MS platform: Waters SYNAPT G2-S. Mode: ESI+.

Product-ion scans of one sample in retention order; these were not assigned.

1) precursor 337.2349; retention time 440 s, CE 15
108.9922[69.8]  116.9345[60.4]  133.0636[65.1]  135.0144[69.8]  159.1110[79.2]  183.1138[79.1]  193.0966[76.8]  194.1066[67.4]  209.1318[72.1]  225.1309[100.0]  227.1456[62.8]  234.1121[67.4]  293.1278[88.4]  298.1393[60.4].

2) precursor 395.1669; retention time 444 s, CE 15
110.9744[46.1]  113.0419[52.3]  144.0559[69.1]  148.1215[100.0]  161.0612[73.8]  171.1195[90.8]  174.1277[53.9]  179.0385[43.1]  185.1371[45.9]  203.1819[43.1]  239.0350[41.5]  286.0208[53.9]  349.2426[50.8]  376.1781[49.2].

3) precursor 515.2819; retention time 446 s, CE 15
339.2511[100.0]  340.2510[14.0]  340.2581[12.3]  515.2831[12.2].

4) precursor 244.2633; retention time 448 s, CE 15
103.0541[41.3]  131.9520[30.4]  145.1008[43.2]  145.1064[22.4]  167.0872[32.6]  168.0812[34.8]  186.0797[71.7]  197.0981[47.8]  199.1491[100.0]  205.1115[45.7]  220.0735[50.0].

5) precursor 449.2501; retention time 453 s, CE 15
185.0448[2.3]  186.1017[2.1]  199.1500[1.9]  228.1852[2.0]  268.1465[2.2]  329.2038[2.4]  347.1488[6.0]  347.1547[2.4]  375.1747[4.1]  391.2445[4.2]  431.2402[45.9]  432.2431[9.4]  449.2489[100.0].

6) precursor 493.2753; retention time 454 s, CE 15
300.1956[2.5]  308.1312[2.4]  316.1547[2.5]  317.2490[2.4]  332.8265[2.7]  365.3562[2.3]  391.1620[2.8]  407.4820[3.3]  435.2714[5.5]  475.2641[10.9]  475.2725[14.4]  475.4465[2.7]  476.2671[2.6]  493.2756[100.0].

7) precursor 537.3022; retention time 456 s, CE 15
109.0650[5.0]  164.9664[3.9]  191.0691[4.0]  217.0953[4.1]  335.0826[8.0]  355.0632[4.6]  363.2526[9.1]  363.2865[6.0]  365.2662[5.2]  479.2982[6.3]  480.4839[5.7]  507.8956[3.9]  519.2881[13.4]  537.3026[100.0].

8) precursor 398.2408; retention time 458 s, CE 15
398.2408[100.0]  398.3234[1.1].

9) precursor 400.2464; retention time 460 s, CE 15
121.0635[6.4]  130.0816[7.0]  142.9379[5.0]  144.0827[8.5]  171.0581[5.6]  241.1938[7.7]  242.0828[12.2]  290.8701[5.2]  321.1680[5.0]  333.1612[6.2]  333.1931[5.2]  393.1115[7.5]  400.2415[100.0]  400.2489[84.7].

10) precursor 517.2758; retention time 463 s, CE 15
104.9925[31.7]  135.0801[30.0]  277.7035[28.2]  281.0976[40.2]  341.2477[100.0]  345.2377[71.0]  356.1143[27.4]  364.7963[27.4]  398.1701[30.0]  399.1717[30.8]  439.1893[30.8]  447.3040[31.7]  468.3136[36.0]  503.7801[29.1].

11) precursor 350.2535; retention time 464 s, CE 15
105.0681[51.3]  122.9712[51.3]  129.0707[61.5]  141.0728[59.0]  168.0427[43.6]  172.1246[41.0]  188.1168[74.4]  194.0958[66.4]  195.0773[38.5]  209.1350[41.8]  209.1405[52.1]  231.1301[100.0]  235.1329[69.2]  335.2371[41.0].

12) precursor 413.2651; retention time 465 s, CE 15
133.1005[15.6]  169.1000[34.4]  188.9810[23.1]  211.0926[18.1]  211.1063[16.2]  232.9126[21.3]  298.8428[19.4]  302.1416[17.5]  322.8679[20.0]  346.4056[30.6]  374.1713[18.8]  379.2034[21.3]  393.0886[15.6]  413.2653[100.0].

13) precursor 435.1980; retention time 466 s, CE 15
147.0533[32.6]  191.0657[25.8]  217.2589[25.8]  228.9158[26.5]  246.0484[25.8]  259.1687[100.0]  261.1534[43.9]  307.2954[35.6]  325.0851[39.4]  330.8551[29.5]  359.6903[47.7]  363.7100[30.3]  364.7466[32.6]  416.3110[31.8].

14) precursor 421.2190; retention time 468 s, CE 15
121.1020[39.1]  180.0487[30.9]  199.0381[40.6]  209.0670[34.4]  217.0332[100.0]  228.0591[39.1]  235.1307[57.8]  240.9159[31.2]  263.1776[40.6]  276.0871[43.8]  289.0363[31.2]  293.0854[34.4]  353.1350[40.6]  399.3262[45.3].

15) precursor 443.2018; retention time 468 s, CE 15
103.0402[91.5]  109.0646[89.4]  157.0128[48.9]  178.9953[48.9]  191.0689[42.6]  212.1454[42.6]  217.1172[61.7]  244.8943[55.3]  257.1934[66.0]  285.1480[78.7]  346.1954[51.1]  353.3288[100.0]  354.3639[63.8]  386.2673[48.9].

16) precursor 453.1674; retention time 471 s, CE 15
119.0853[88.6]  159.1161[72.7]  164.9200[63.6]  194.0074[54.2]  197.0868[100.0]  200.8639[59.1]  217.0978[63.6]  243.0987[84.1]  256.8452[59.1]  277.0188[47.7]  281.1624[50.0]  363.9869[63.6]  385.1779[52.3]  387.1559[50.0].

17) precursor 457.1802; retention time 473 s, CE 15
132.0940[53.1]  133.1005[79.6]  194.8486[51.0]  227.1457[53.1]  257.0320[42.9]  260.8361[44.9]  275.8221[51.0]  282.2271[53.1]  323.1721[100.0]  357.2166[81.6]  360.0669[49.0]  400.0131[61.2]  413.2498[44.9]  442.1027[49.0].

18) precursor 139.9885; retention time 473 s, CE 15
100.9567[100.0].

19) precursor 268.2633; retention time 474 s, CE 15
123.1181[6.4]  125.9403[6.8]  145.8373[8.5]  159.0985[7.6]  170.8927[5.9]  204.1367[5.9]  210.9380[13.2]  212.1059[6.1]  213.2254[7.0]  216.9271[9.8]  229.0207[6.2]  257.2008[6.6]  264.0748[8.5]  268.2626[100.0].

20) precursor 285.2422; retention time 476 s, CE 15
134.0526[57.5]  150.9119[47.5]  156.8921[100.0]  172.0855[47.5]  172.9725[37.5]  182.1053[62.5]  183.1209[37.5]  212.1093[37.5]  245.1065[35.0]  249.0486[40.0]  268.0332[47.5]  278.1317[65.0].

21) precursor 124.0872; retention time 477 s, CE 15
123.0959[100.0].

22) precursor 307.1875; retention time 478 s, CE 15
130.9048[66.2]  146.8096[50.0]  175.1485[60.3]  184.9123[76.2]  200.2362[58.7]  207.0326[91.2]  219.1345[100.0]  236.7784[50.0]  240.7537[63.2]  246.2679[72.1]  250.1345[83.8]  253.8444[92.6]  272.8337[72.1]  288.9480[66.2].

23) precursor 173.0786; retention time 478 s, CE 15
101.9499[80.4]  105.0439[28.6]  128.0634[39.3]  131.0742[28.6]  131.0860[53.6]  141.0681[39.3]  144.0812[26.8]  158.1016[55.4]  162.1042[100.0].

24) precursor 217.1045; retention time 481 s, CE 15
118.9209[81.5]  135.0660[65.2]  143.0714[85.5]  156.0830[91.3]  165.0548[69.6]  176.0625[100.0].

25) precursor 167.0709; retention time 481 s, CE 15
152.0630[100.0].

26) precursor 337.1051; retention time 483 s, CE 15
154.9290[73.6]  170.9001[94.3]  192.9229[72.1]  194.0912[100.0]  202.9717[100.0]  225.8272[79.2]  238.1006[83.0]  258.1933[86.8]  271.9936[94.3]  284.8382[69.8]  284.8670[86.8]  311.9109[81.2]  321.1984[71.7]  337.1042[96.2].

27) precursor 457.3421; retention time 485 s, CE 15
166.0926[87.7]  173.0938[50.9]  179.0064[70.2]  182.1048[42.1]  194.9600[31.6]  225.0033[26.3]  238.8586[26.3]  274.7545[100.0]  278.8256[28.1]  313.2107[87.7]  323.1690[47.4]  356.9472[35.1]  389.2434[28.1]  417.2210[36.8].

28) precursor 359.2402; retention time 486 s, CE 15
100.8707[1.7]  119.0815[1.7]  127.9288[1.5]  175.9614[1.6]  225.2778[1.6]  248.1965[1.8]  250.7294[1.4]  285.8322[2.1]  299.3635[1.6]  302.1913[2.2]  304.1815[1.6]  339.3977[1.4]  341.3976[1.4]  359.2404[100.0].

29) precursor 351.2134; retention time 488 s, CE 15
103.0754[70.0]  130.1245[42.5]  145.0991[52.5]  147.1072[100.0]  172.0940[50.0]  218.1215[45.0]  220.0759[65.0]  231.1412[37.5]  237.1350[62.5]  248.9389[87.5]  291.1594[37.5].

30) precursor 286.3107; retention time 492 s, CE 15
107.9906[30.0]  131.0736[100.0]  131.0861[30.0]  143.0846[72.0]  152.9921[34.0]  158.0717[46.0]  183.1224[36.0]  187.0960[60.0]  217.1204[36.0]  254.1113[32.0]  270.9756[30.0].

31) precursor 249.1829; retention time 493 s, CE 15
121.0905[39.5]  122.0748[55.3]  126.8627[79.0]  140.0498[57.2]  148.1117[100.0]  161.1360[97.4]  191.0496[44.7]  218.0973[94.7]  238.1390[71.0]  241.1332[39.5].

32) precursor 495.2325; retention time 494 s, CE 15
106.9142[5.6]  120.9884[4.9]  150.0526[5.9]  171.0039[4.6]  295.1546[5.7]  315.1158[5.2]  372.0656[4.9]  388.0778[5.4]  420.9931[5.3]  427.6887[6.8]  443.1597[5.9]  456.2907[5.0]  487.5563[4.9]  495.2339[100.0].

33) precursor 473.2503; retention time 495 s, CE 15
161.0209[62.9]  192.9648[66.7]  268.1379[85.2]  329.8479[53.7]  342.2166[79.6]  346.8799[46.3]  413.8956[51.9]  417.0847[61.1]  419.1914[53.7]  429.1509[68.5]  429.2484[57.4]  431.2204[48.1]  458.7506[48.1]  473.2528[100.0].

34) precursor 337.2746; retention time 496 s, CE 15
134.0994[100.0]  154.9654[46.0]  155.0853[46.1]  187.0347[46.1]  237.1379[36.5]  239.1417[59.6]  254.8349[26.9]  255.1782[44.2]  265.1196[71.1]  295.1264[26.9]  315.7311[28.9]  329.0877[36.5].

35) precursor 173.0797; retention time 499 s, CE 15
107.0585[78.8]  117.0568[60.6]  121.0651[45.5]  128.0710[45.5]  130.0671[45.5]  137.1500[75.8]  144.0838[69.7]  158.0969[100.0]  173.0822[84.9].

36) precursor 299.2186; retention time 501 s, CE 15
125.0016[48.3]  137.0951[82.8]  141.0712[51.7]  159.0566[48.3]  184.0977[75.9]  188.1526[51.7]  213.1089[48.3]  241.1230[82.8]  241.8923[48.3]  244.1321[100.0]  283.1694[65.5].

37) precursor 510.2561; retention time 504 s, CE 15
124.9384[19.7]  140.9657[12.1]  167.9766[18.6]  167.9821[9.2]  174.0497[8.2]  184.8933[16.5]  185.9893[10.3]  287.2749[8.5]  319.9632[7.7]  344.7940[14.7]  385.2696[10.6]  449.2049[9.7]  450.2091[16.9]  510.2571[100.0].

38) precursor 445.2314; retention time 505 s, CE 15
128.0610[68.6]  140.0526[57.1]  216.0262[52.4]  229.0860[52.4]  234.9811[100.0]  242.8850[59.5]  250.9613[54.7]  251.1766[45.2]  267.8722[69.1]  278.8256[73.8]  309.2505[92.8]  340.3541[45.2]  393.2117[59.5]  405.2593[61.9].

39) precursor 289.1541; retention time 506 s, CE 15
100.1382[66.1]  102.0536[66.1]  126.9505[66.1]  137.0810[100.0]  149.1629[58.9]  161.8497[58.9]  185.0551[58.9]  189.1102[73.2]  189.1795[83.9]  195.9287[67.9]  196.9807[91.1]  238.0005[58.9]  241.7976[75.0]  276.9523[62.5].

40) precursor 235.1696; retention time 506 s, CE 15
108.0674[26.1]  120.0916[22.0]  131.0485[13.5]  151.0482[28.0]  163.0795[16.4]  170.0992[14.5]  177.8018[14.5]  179.1039[81.7]  179.1097[53.5]  179.1421[56.0]  180.1152[27.7]  186.0986[22.2]  196.0035[13.5]  235.1727[100.0].

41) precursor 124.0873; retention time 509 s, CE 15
124.3109[100.0].

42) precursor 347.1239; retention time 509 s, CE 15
112.4770[51.7]  254.8469[100.0]  303.1873[68.8]  305.2457[58.6].

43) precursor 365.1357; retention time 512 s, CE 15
105.0329[3.6]  164.9307[4.3]  174.1074[3.5]  208.2600[4.8]  222.9120[3.7]  231.0965[4.1]  243.0976[3.3]  244.8910[3.9]  261.8462[5.0]  266.7226[4.1]  334.0209[10.0]  365.1342[100.0].

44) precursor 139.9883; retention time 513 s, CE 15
139.1212[100.0].

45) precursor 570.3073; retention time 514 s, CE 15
118.9823[14.7]  175.9486[14.3]  313.3383[13.8]  338.8926[15.9]  362.2615[19.3]  376.1997[11.4]  399.0447[16.9]  437.1267[20.9]  462.5508[16.2]  470.0624[13.8]  523.5151[13.1]  547.7158[11.7]  570.3012[46.2]  570.3113[100.0].

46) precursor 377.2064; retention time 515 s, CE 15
118.1073[41.5]  139.0565[47.7]  141.9575[36.9]  146.9844[40.0]  160.0851[35.4]  164.1044[32.2]  184.8884[100.0]  207.8407[46.1]  213.9056[40.0]  216.0198[78.5]  221.9762[44.6]  261.1093[92.3]  267.0371[47.7]  345.1310[47.7].

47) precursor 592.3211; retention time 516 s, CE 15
167.9814[24.0]  271.9844[10.5]  285.3106[12.3]  332.9223[12.3]  381.1082[10.2]  463.2079[10.8]  463.2195[19.0]  464.2223[14.2]  491.5764[12.0]  524.2199[10.9]  524.2747[100.0]  525.2747[61.7]  526.2755[14.8]  570.8438[21.8].

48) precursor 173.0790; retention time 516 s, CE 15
120.0825[26.9]  132.0542[16.1]  132.0814[100.0]  149.0734[18.3].

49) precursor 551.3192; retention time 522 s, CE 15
106.9904[10.9]  250.1152[6.3]  281.8808[13.8]  284.7604[6.6]  370.2933[7.8]  424.0882[6.1]  427.6840[8.4]  434.2527[9.9]  441.4223[6.6]  448.5504[7.2]  457.3503[6.7]  500.5515[7.3]  540.8928[9.1]  551.3157[100.0].

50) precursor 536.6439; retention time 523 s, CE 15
140.0678[7.7]  185.9485[3.7]  194.0771[6.2]  217.1074[4.4]  222.9066[5.2]  236.0523[4.4]  401.1478[5.6]  419.2147[6.6]  435.0632[8.9]  480.7074[5.1]  493.7596[6.3]  496.2359[4.5]  530.7835[7.4]  536.6461[100.0].

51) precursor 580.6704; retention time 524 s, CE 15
184.8890[80.4]  194.1907[32.6]  292.9072[43.5]  301.1417[75.2]  302.1466[34.8]  384.1972[47.8]  456.7149[35.9]  463.2190[58.7]  519.3220[68.5]  524.2675[100.0]  549.3600[50.0]  562.0976[35.9]  580.6656[72.7]  580.6771[62.8].

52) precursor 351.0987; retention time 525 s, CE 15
130.0696[37.2]  142.9432[44.2]  148.0879[37.2]  167.0133[81.4]  183.1155[69.8]  189.0567[55.8]  204.1799[100.0]  224.8807[48.9]  230.1398[51.2]  254.1404[60.5]  269.1505[39.5]  311.1277[34.9]  313.2182[69.8]  328.9120[34.9].

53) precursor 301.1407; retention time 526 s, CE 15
117.8530[29.8]  164.8750[48.7]  191.2276[29.8]  201.9360[45.1]  203.1288[37.0]  204.0138[30.7]  213.0801[37.0]  224.1247[30.7]  227.1589[48.7]  246.1336[38.8]  264.8409[30.7]  266.2323[39.7]  290.6993[42.4]  301.1420[100.0].

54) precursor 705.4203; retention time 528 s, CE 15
142.9709[3.7]  251.2534[4.9]  385.9307[3.7]  390.7892[3.3]  391.1296[5.4]  418.7088[3.3]  433.4193[4.6]  511.0550[6.5]  588.8467[4.6]  597.9451[4.4]  649.7843[8.4]  663.9825[3.3]  670.3851[4.3]  705.4196[100.0].

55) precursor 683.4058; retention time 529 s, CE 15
133.0863[9.8]  158.9615[11.9]  254.1631[10.7]  276.1000[15.4]  298.0450[11.0]  322.8702[9.2]  464.7792[9.8]  504.7278[9.8]  533.2086[9.2]  549.6573[12.2]  556.7422[11.0]  617.8823[23.7]  654.3817[11.0]  683.4092[100.0].

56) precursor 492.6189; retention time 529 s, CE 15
112.9976[39.2]  120.9893[60.0]  123.1161[39.5]  163.1482[48.9]  193.0070[100.0]  211.8271[46.7]  215.0898[46.7]  234.9825[55.6]  239.8214[42.2]  270.1905[80.0]  380.8250[48.9]  404.8940[48.9]  454.1600[51.1]  469.5645[66.7].

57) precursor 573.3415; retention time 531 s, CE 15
201.1650[5.4]  268.9591[5.4]  282.8714[5.4]  305.1931[6.1]  312.0074[6.3]  388.1067[6.7]  390.0157[5.5]  434.4597[5.2]  446.6555[6.2]  458.5606[5.1]  502.5853[9.4]  510.7860[9.4]  560.5468[5.1]  573.3404[100.0].

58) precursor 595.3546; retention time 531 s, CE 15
209.9349[12.4]  213.1457[11.2]  304.8581[10.9]  338.8500[12.1]  348.7619[10.4]  362.1903[10.1]  418.1657[10.7]  426.9304[10.9]  451.9078[13.2]  491.2583[18.0]  547.2960[10.1]  581.8881[10.4]  584.8388[10.7]  595.3576[100.0].

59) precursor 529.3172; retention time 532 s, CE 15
104.1078[2.3]  126.0631[1.8]  134.0174[1.7]  193.0469[1.8]  237.1079[1.9]  248.3148[2.5]  266.8684[2.1]  324.8642[1.6]  341.8292[3.4]  351.1086[2.1]  442.8062[2.9]  444.9842[3.7]  497.5856[2.4]  529.3140[100.0].

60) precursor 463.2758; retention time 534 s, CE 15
160.0665[5.7]  226.9318[6.1]  281.9809[4.7]  292.2986[42.8]  293.3072[10.7]  306.0126[5.6]  310.3098[14.5]  364.3419[6.1]  378.7207[9.4]  395.3492[5.4]  412.6500[4.9]  422.3345[4.9]  446.3090[9.4]  463.2760[100.0].

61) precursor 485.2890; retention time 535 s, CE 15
144.9298[14.5]  172.7947[12.3]  198.8660[15.8]  212.1765[14.5]  214.1138[15.0]  224.9046[12.8]  409.8389[13.2]  423.9894[14.1]  441.3761[14.1]  443.2443[47.1]  443.2572[34.5]  446.2761[27.3]  446.3497[17.6]  485.2896[100.0].

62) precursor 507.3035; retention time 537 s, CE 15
111.0407[16.2]  171.0617[21.8]  227.2017[14.2]  230.1100[16.9]  244.8943[14.2]  268.0290[14.7]  336.8495[16.4]  367.2464[15.3]  371.1378[21.3]  386.8005[14.7]  426.2231[15.3]  443.8048[17.5]  447.2269[18.6]  507.3034[100.0].

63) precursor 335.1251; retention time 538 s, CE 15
117.0715[56.9]  146.9124[42.5]  158.0256[37.5]  162.1347[42.5]  203.1455[72.5]  248.1979[100.0]  252.1370[87.5]  279.1841[40.0].

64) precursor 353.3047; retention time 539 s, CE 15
115.0192[28.2]  129.0215[25.1]  137.9235[25.1]  158.0137[27.0]  187.2381[24.5]  215.0561[25.8]  216.1033[25.8]  222.1992[35.6]  237.9196[23.3]  241.7529[24.5]  278.2513[27.6]  305.8224[25.8]  310.0117[23.9]  353.3037[100.0].

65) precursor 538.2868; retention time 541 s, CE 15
205.9767[69.8]  221.0736[67.9]  225.1180[62.3]  240.9219[52.8]  252.2785[62.3]  259.1176[67.9]  283.0460[83.0]  324.8293[69.8]  408.7690[56.6]  423.1849[56.6]  452.8049[52.8]  477.2365[100.0]  478.2332[64.2]  511.3722[62.3].

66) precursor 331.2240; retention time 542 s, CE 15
108.1161[25.7]  116.8412[21.6]  121.9011[33.3]  153.1289[22.2]  181.0876[26.9]  193.8363[22.8]  198.8469[26.3]  198.8578[29.8]  241.9245[22.8]  290.0123[25.1]  308.8127[43.8]  313.1170[39.7]  318.9279[33.9]  331.2252[100.0].

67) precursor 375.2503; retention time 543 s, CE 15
164.9199[2.0]  184.8896[2.5]  205.2002[2.3]  212.9986[2.8]  222.2057[2.4]  250.8365[2.5]  257.1807[2.7]  258.2563[4.9]  309.0797[3.7]  311.8828[4.1]  323.7522[3.7]  345.7833[2.4]  360.1220[2.0]  375.2508[100.0].

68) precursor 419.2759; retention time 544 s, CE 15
123.0313[10.3]  149.0228[14.6]  184.8879[14.6]  186.1048[15.6]  225.1638[10.7]  255.1312[11.4]  293.1382[18.1]  319.1309[8.9]  322.1560[9.6]  344.8121[14.6]  345.2445[10.7]  382.9436[8.5]  402.3255[9.6]  419.2788[100.0].

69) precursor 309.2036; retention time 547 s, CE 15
100.9124[15.4]  131.1236[28.1]  132.8989[15.0]  137.1787[15.8]  138.1320[15.0]  145.8637[14.2]  151.0780[19.6]  205.2071[16.2]  225.2296[14.2]  235.7953[18.5]  247.2690[23.9]  289.0083[15.8]  302.1770[14.2]  309.2029[100.0].

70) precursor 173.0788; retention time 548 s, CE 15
106.0645[65.2]  107.0610[85.6]  118.0647[64.1]  118.0691[100.0]  132.0786[93.8]  157.0838[69.0]  158.0983[69.3].

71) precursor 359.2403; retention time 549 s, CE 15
130.0672[2.9]  184.8907[5.0]  185.1163[3.2]  217.0590[5.2]  250.2136[3.4]  275.9613[4.1]  282.8769[7.7]  318.2499[3.4]  318.9718[15.2]  319.0963[5.7]  322.8045[3.6]  326.8442[3.6]  345.2508[3.2]  359.2414[100.0].

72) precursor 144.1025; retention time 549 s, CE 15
104.0518[47.2]  144.1032[100.0].

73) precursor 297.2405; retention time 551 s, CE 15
139.0803[21.6]  142.0813[18.1]  143.8620[26.9]  177.0007[15.4]  187.9599[18.1]  194.8241[19.8]  238.7734[22.0]  269.0137[17.6]  280.0180[34.6]  286.2710[18.9]  293.2997[22.9]  295.0261[15.4]  297.2397[100.0]  297.2448[39.5].

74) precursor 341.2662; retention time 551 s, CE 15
145.0750[3.6]  151.1368[7.3]  190.1230[4.3]  212.1637[3.3]  214.0585[5.4]  244.8179[6.2]  245.2081[3.9]  259.0966[3.0]  299.7436[3.2]  301.0756[3.7]  301.1418[5.1]  301.7034[4.2]  326.2327[3.2]  341.2658[100.0].

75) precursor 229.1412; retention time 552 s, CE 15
121.0756[100.0]  148.0892[86.4]  149.0825[77.3]  167.0285[68.2]  184.1667[72.7].

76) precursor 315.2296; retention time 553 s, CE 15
135.0035[100.0]  154.9676[51.7]  197.0574[75.9]  202.1583[82.8]  217.1115[65.5]  232.0691[51.7]  242.1617[89.7].

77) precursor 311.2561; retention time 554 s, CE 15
125.0934[33.0]  127.0883[54.2]  163.8329[37.2]  166.9373[47.9]  179.2081[37.2]  203.8132[34.0]  223.9468[42.6]  259.7162[36.2]  271.1573[39.4]  296.8651[39.4]  297.2199[42.6]  299.1854[38.3]  303.3213[77.6]  311.2560[100.0].

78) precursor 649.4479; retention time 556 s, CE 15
184.8911[100.0]  233.9768[26.7]  242.9295[25.7]  260.8620[31.7]  304.8423[31.7]  344.8554[42.6]  367.1781[29.7]  397.2957[33.7]  450.0874[45.6]  504.8310[38.6]  509.8484[33.7]  516.8748[33.7]  601.5975[32.7]  643.8954[28.7].

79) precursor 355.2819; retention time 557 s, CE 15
105.0710[19.0]  119.0876[7.1]  123.0837[15.6]  164.9314[5.4]  169.0832[7.1]  179.1028[10.9]  182.8959[5.4]  200.8607[11.9]  257.0270[14.6]  261.1867[9.2]  272.1139[5.4]  283.8798[6.5]  352.1416[6.1]  355.2814[100.0].

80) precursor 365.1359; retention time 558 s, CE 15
104.9924[23.4]  161.1310[18.8]  203.0488[18.8]  243.1021[17.8]  267.1581[18.8]  277.2033[43.4]  293.9466[17.8]  306.3000[28.6]  323.1845[27.6]  327.0781[18.8]  327.2245[21.7]  348.1975[83.8]  350.1144[19.7]  365.1359[100.0].

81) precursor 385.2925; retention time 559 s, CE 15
104.0559[1.0]  184.8860[2.3]  187.9595[1.0]  192.0115[1.4]  199.7887[1.0]  243.1131[1.2]  250.0688[1.1]  297.2422[1.0]  305.3272[1.2]  345.3054[1.5]  346.0277[1.1]  355.9514[1.1]  359.9101[1.3]  385.2921[100.0].

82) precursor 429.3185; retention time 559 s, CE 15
106.0951[4.0]  158.9618[4.3]  184.8884[2.1]  203.1637[2.0]  226.9565[5.0]  239.2494[2.7]  284.7429[2.2]  284.9260[2.6]  302.8941[3.2]  311.3007[2.6]  313.2974[2.1]  344.9197[2.4]  359.8865[2.4]  429.3187[100.0].

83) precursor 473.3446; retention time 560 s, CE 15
128.9925[24.7]  184.8933[7.5]  223.9020[10.2]  228.9669[18.8]  279.0572[7.4]  279.0649[12.4]  369.0229[9.9]  378.3435[12.5]  386.0547[12.9]  392.4207[12.2]  407.1269[7.6]  409.0635[9.9]  420.8180[11.5]  473.3397[100.0].

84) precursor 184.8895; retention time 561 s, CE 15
126.0961[18.4]  148.0893[100.0]  172.0898[19.7]  172.1003[31.3].

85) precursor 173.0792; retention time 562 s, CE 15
102.0167[66.7]  104.9557[48.9]  114.0571[57.8]  116.9864[82.2]  121.1477[100.0]  132.0790[64.5]  142.0796[57.8]  144.0773[53.4]  144.0817[79.9]  145.1306[75.5]  147.1016[68.9]  148.0494[79.9]  148.9323[97.8]  167.1486[55.6].

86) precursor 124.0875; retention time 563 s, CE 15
123.0918[42.3]  124.0882[100.0].

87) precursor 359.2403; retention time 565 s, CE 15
147.0940[2.2]  188.9149[3.4]  199.0732[2.0]  244.2004[2.8]  256.1604[2.5]  287.1039[2.2]  300.8816[2.0]  303.2480[2.5]  325.0494[2.1]  325.2351[2.5]  326.0248[4.1]  326.8394[4.0]  342.1736[2.2]  359.2412[100.0].

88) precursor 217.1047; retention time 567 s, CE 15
118.0929[51.0]  132.0586[67.3]  133.0823[73.5]  137.0906[46.9]  137.1068[55.1]  147.0785[63.3]  152.9233[60.8]  155.8357[100.0]  161.1089[55.1]  168.9722[89.8]  172.1604[57.1]  179.1233[79.6]  191.1232[51.0]  194.9200[67.3].

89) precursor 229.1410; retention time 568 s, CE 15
118.0265[41.0]  120.0561[51.3]  134.0996[35.9]  147.0551[59.0]  155.0632[53.9]  156.0721[48.7]  168.1772[100.0]  170.8234[59.0]  171.0592[38.5]  174.1271[38.5]  189.1151[43.6].

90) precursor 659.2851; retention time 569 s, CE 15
156.9882[36.0]  184.8883[69.3]  217.1364[33.3]  252.8820[30.7]  258.1427[56.0]  296.8972[44.0]  320.8682[36.0]  385.2358[33.3]  406.2932[69.3]  406.8178[48.0]  483.7163[30.7]  541.3924[33.3]  616.5364[32.0]  657.4354[100.0].

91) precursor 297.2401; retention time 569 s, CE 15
175.0365[88.9]  189.1427[100.0]  236.1177[96.3]  258.9962[59.3].
